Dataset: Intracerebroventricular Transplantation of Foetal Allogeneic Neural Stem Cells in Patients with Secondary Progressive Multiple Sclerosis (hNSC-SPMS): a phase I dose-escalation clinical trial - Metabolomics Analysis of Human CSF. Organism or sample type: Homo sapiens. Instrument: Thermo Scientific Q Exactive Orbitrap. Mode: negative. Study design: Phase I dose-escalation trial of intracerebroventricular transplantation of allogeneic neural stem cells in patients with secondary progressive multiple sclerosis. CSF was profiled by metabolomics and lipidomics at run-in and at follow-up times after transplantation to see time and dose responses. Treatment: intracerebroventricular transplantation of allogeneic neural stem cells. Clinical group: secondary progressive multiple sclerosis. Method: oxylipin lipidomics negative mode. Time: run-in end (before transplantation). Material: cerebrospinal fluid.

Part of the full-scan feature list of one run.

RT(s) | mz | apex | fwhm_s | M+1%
130 | 315.1452 | 2.5e4 | 23 | -
130 | 197.0817 | 2.5e4 | 37 | -
130 | 312.9344 | 2.4e4 | 3 | -
130 | 256.9336 | 2.3e4 | 4 | -
131 | 281.9686 | 5.6e4 | 7 | -
131 | 335.8887 | 2.6e4 | 5 | -
131 | 541.2658 | 2.5e5 | 3 | 28
131 | 307.9843 | 1.0e5 | 6 | -
131 | 411.9757 | 4.0e4 | 4 | -
131 | 241.1083 | 4.0e4 | 48 | -
131 | 289.9060 | 3.6e4 | 5 | -
131 | 169.0862 | 3.4e4 | 81 | -
131 | 311.9605 | 3.1e4 | 7 | -
131 | 349.9173 | 2.5e4 | 6 | -
131 | 279.0308 | 2.2e4 | 4 | -
131 | 250.9874 | 2.7e4 | 3 | -
131 | 255.1142 | 2.4e4 | 5 | -
131 | 609.2534 | 2.2e4 | 2 | -
132 | 383.1537 | 4.6e4 | 2 | -
132 | 225.1130 | 3.3e4 | 22 | -
132 | 189.0162 | 2.8e4 | 4 | -
132 | 121.0283 | 1.8e5 | 34 | -
133 | 213.1129 | 5.0e4 | 31 | -
133 | 407.2078 | 4.6e4 | 2 | -
133 | 422.0709 | 2.3e4 | 2 | -
133 | 167.0705 | 2.2e4 | 27 | -
133 | 299.1502 | 3.0e4 | 25 | -
133 | 168.9885 | 2.4e4 | 17 | -
133 | 185.0997 | 2.2e4 | 2 | -
133 | 199.0219 | 2.0e4 | 45 | -
133 | 199.0971 | 5.3e4 | 39 | -
133 | 269.1397 | 2.4e4 | 30 | -
133 | 261.0153 | 2.1e4 | 2 | -
133 | 125.8720 | 2.1e4 | 14 | -
134 | 145.0860 | 6.0e4 | 90 | -
134 | 154.9952 | 2.3e4 | 87 | -
134 | 118.9256 | 7.5e4 | 7 | -
135 | 313.1661 | 2.0e4 | 30 | -
135 | 539.2501 | 2.5e5 | 3 | 29
135 | 209.0942 | 4.0e4 | 7 | -
135 | 166.9235 | 3.9e4 | 93 | -
135 | 168.0295 | 3.8e4 | 3 | -
135 | 282.1326 | 3.2e4 | 3 | -
135 | 607.2381 | 3.0e4 | 2 | -
135 | 285.1347 | 2.5e4 | 24 | -
135 | 283.1189 | 2.1e4 | 17 | -
135 | 329.9273 | 1.4e5 | 3 | -
135 | 339.9560 | 1.3e5 | 3 | -
135 | 227.0041 | 1.0e5 | 2 | -
135 | 223.3764 | 7.9e4 | 1 | -
135 | 331.9243 | 7.1e4 | 2 | -
135 | 296.9588 | 6.5e4 | 2 | -
135 | 485.9778 | 5.7e4 | 3 | -
135 | 285.0033 | 3.9e4 | 2 | -
135 | 183.1020 | 3.6e4 | 47 | -
135 | 283.0864 | 3.3e4 | 2 | -
135 | 297.9565 | 3.3e4 | 2 | -
135 | 298.9541 | 3.2e4 | 2 | -
135 | 595.1216 | 3.2e4 | 133 | -
135 | 331.0090 | 3.1e4 | 3 | -
135 | 367.9009 | 3.1e4 | 2 | -
135 | 459.9992 | 3.1e4 | 2 | -
135 | 333.9333 | 2.4e4 | 1 | -
135 | 330.9264 | 2.3e4 | 2 | -
135 | 143.0339 | 2.2e4 | 70 | -
135 | 344.9610 | 2.0e4 | 1 | -
136 | 277.0157 | 1.7e5 | 2 | -
136 | 242.0377 | 1.4e5 | 3 | -
136 | 226.0065 | 1.4e5 | 2 | -
136 | 535.9969 | 1.3e5 | 2 | 43
136 | 287.0447 | 1.1e5 | 2 | -
136 | 243.0357 | 1.0e5 | 3 | -
136 | 343.9620 | 7.5e4 | 3 | -
136 | 279.0127 | 6.8e4 | 2 | -
136 | 222.6833 | 5.3e4 | 1 | -
136 | 311.0028 | 5.3e4 | 3 | -
136 | 291.0161 | 5.2e4 | 3 | -
136 | 340.9644 | 4.8e4 | 3 | -
136 | 168.1022 | 4.5e4 | 92 | -
136 | 309.0141 | 4.4e4 | 3 | -
136 | 365.9038 | 3.8e4 | 3 | -
136 | 552.1489 | 2.5e4 | 46 | -
136 | 342.9640 | 2.3e4 | 2 | -
136 | 374.0450 | 2.2e4 | 9 | -
136 | 583.1386 | 7.4e4 | 97 | -
136 | 731.1777 | 4.1e4 | 140 | -
136 | 390.0768 | 3.5e4 | 91 | -
136 | 573.1093 | 3.3e4 | 91 | -
136 | 335.9607 | 2.6e4 | 20 | -
136 | 329.1610 | 2.3e4 | 29 | -
136 | 316.9482 | 2.0e4 | 93 | -
136 | 729.1790 | 7.9e4 | 149 | -
136 | 257.1033 | 5.2e4 | 18 | -
136 | 744.1408 | 2.9e4 | 91 | -
136 | 141.0547 | 2.5e4 | 87 | -
136 | 194.0487 | 2.5e4 | 87 | -
137 | 207.9308 | 4.1e4 | 58 | -
137 | 150.0009 | 3.6e4 | 4 | -
137 | 357.9243 | 2.9e4 | 71 | -
138 | 435.0824 | 4.0e4 | 144 | -
138 | 171.1018 | 2.7e5 | 17 | 11
138 | 213.0222 | 1.0e5 | 3 | -
138 | 525.2708 | 3.8e4 | 2 | -
138 | 149.0598 | 2.5e4 | 26 | -
139 | 259.0828 | 4.7e4 | 6 | -
139 | 153.0911 | 4.1e4 | 14 | -
139 | 239.0900 | 3.7e4 | 17 | -
139 | 222.6789 | 2.9e4 | 3 | -
139 | 364.0217 | 7.3e4 | 3 | -
139 | 243.0878 | 2.7e4 | 5 | -
139 | 297.0752 | 1.9e5 | 3 | 9
139 | 499.0901 | 1.1e5 | 87 | -
139 | 405.1920 | 6.8e4 | 2 | -
139 | 150.9877 | 6.1e4 | 4 | -
139 | 329.1760 | 5.1e4 | 2 | -
139 | 506.0370 | 4.7e4 | 3 | -
139 | 361.0235 | 4.6e4 | 4 | -
139 | 551.1482 | 4.6e4 | 77 | -
139 | 216.1238 | 3.7e4 | 146 | -
139 | 341.0648 | 3.5e4 | 3 | -
139 | 385.9636 | 2.9e4 | 2 | -
139 | 363.0240 | 2.9e4 | 3 | -
139 | 576.1162 | 2.8e4 | 2 | -
139 | 259.0283 | 2.8e4 | 2 | -
139 | 305.0884 | 2.6e4 | 5 | -
139 | 192.0660 | 2.5e4 | 2 | -
139 | 329.0736 | 2.5e4 | 2 | -
139 | 572.1124 | 2.3e4 | 86 | -
139 | 153.0547 | 2.0e4 | 13 | -
140 | 301.0059 | 1.0e5 | 4 | -
140 | 406.0209 | 6.3e4 | 3 | -
140 | 261.5386 | 3.8e4 | 3 | -
140 | 351.1304 | 3.3e4 | 3 | -
140 | 395.9917 | 3.0e4 | 2 | -
140 | 323.0543 | 2.9e4 | 3 | -
140 | 303.1453 | 2.9e4 | 5 | -
140 | 301.0234 | 4.8e4 | 4 | -
140 | 302.0051 | 2.4e4 | 2 | -
140 | 282.9949 | 2.2e4 | 3 | -
141 | 300.0255 | 6.1e4 | 4 | -
141 | 333.9633 | 2.4e4 | 51 | -
141 | 283.1555 | 2.3e4 | 27 | -
141 | 239.9030 | 3.0e4 | 69 | -
141 | 257.1396 | 5.4e4 | 16 | -
141 | 226.9971 | 3.6e4 | 71 | -
141 | 245.1396 | 3.4e4 | 16 | -
142 | 407.2077 | 1.9e5 | 2 | 24
142 | 183.0040 | 1.1e5 | 6 | -
142 | 331.1918 | 3.9e4 | 2 | -
143 | 236.9121 | 2.5e4 | 71 | -
143 | 225.9153 | 2.2e4 | 54 | -
143 | 156.9983 | 3.3e4 | 92 | -
143 | 218.9821 | 2.4e5 | 115 | -
143 | 235.9260 | 6.4e4 | 71 | -
143 | 118.9256 | 6.3e4 | 3 | -
143 | 253.9551 | 4.2e4 | 64 | -
143 | 481.2446 | 3.2e4 | 3 | -
144 | 411.1582 | 1.8e5 | 4 | 26
145 | 201.1127 | 2.0e5 | 8 | 13
145 | 369.1742 | 1.1e5 | 3 | 26
145 | 541.2662 | 3.0e4 | 3 | -
145 | 428.0929 | 2.2e4 | 3 | -
145 | 166.0865 | 3.4e4 | 142 | -
145 | 257.1759 | 3.1e4 | 135 | -
145 | 535.9968 | 2.2e5 | 2 | 36
145 | 226.0065 | 1.6e5 | 3 | -
145 | 291.0161 | 1.3e5 | 2 | -
145 | 242.0378 | 1.3e5 | 3 | -
145 | 227.0042 | 1.0e5 | 3 | -
145 | 343.9620 | 8.5e4 | 3 | -
145 | 365.9037 | 7.9e4 | 3 | -
145 | 277.0158 | 7.8e4 | 2 | -
145 | 375.9328 | 7.3e4 | 3 | -
145 | 385.9618 | 6.8e4 | 3 | -
145 | 340.9639 | 6.1e4 | 3 | -
145 | 485.9777 | 5.4e4 | 2 | -
145 | 309.0141 | 5.2e4 | 2 | -
145 | 279.0128 | 3.7e4 | 2 | -
145 | 342.9645 | 2.9e4 | 3 | -
145 | 383.9823 | 2.7e4 | 2 | -
145 | 145.9298 | 2.7e4 | 68 | -
145 | 344.9607 | 2.5e4 | 1 | -
145 | 270.1717 | 2.1e4 | 2 | -
146 | 223.3758 | 1.0e5 | 1 | -
146 | 243.0357 | 9.6e4 | 3 | -
146 | 357.0077 | 9.0e4 | 3 | -
146 | 331.0090 | 7.6e4 | 2 | -
146 | 235.9443 | 6.5e4 | 60 | -
146 | 287.0448 | 5.6e4 | 3 | -
146 | 367.9008 | 4.9e4 | 3 | -
146 | 222.6792 | 4.9e4 | 3 | -
146 | 377.9296 | 3.4e4 | 2 | -
146 | 283.0864 | 3.0e4 | 3 | -
146 | 286.9699 | 2.5e4 | 88 | -
146 | 263.0087 | 2.3e4 | 78 | -
146 | 104.9525 | 2.2e4 | 15 | -
146 | 173.0447 | 2.1e4 | 10 | -
146 | 329.9272 | 2.1e4 | 3 | -
146 | 236.1404 | 2.0e4 | 49 | -
146 | 413.2005 | 2.3e5 | 2 | 22
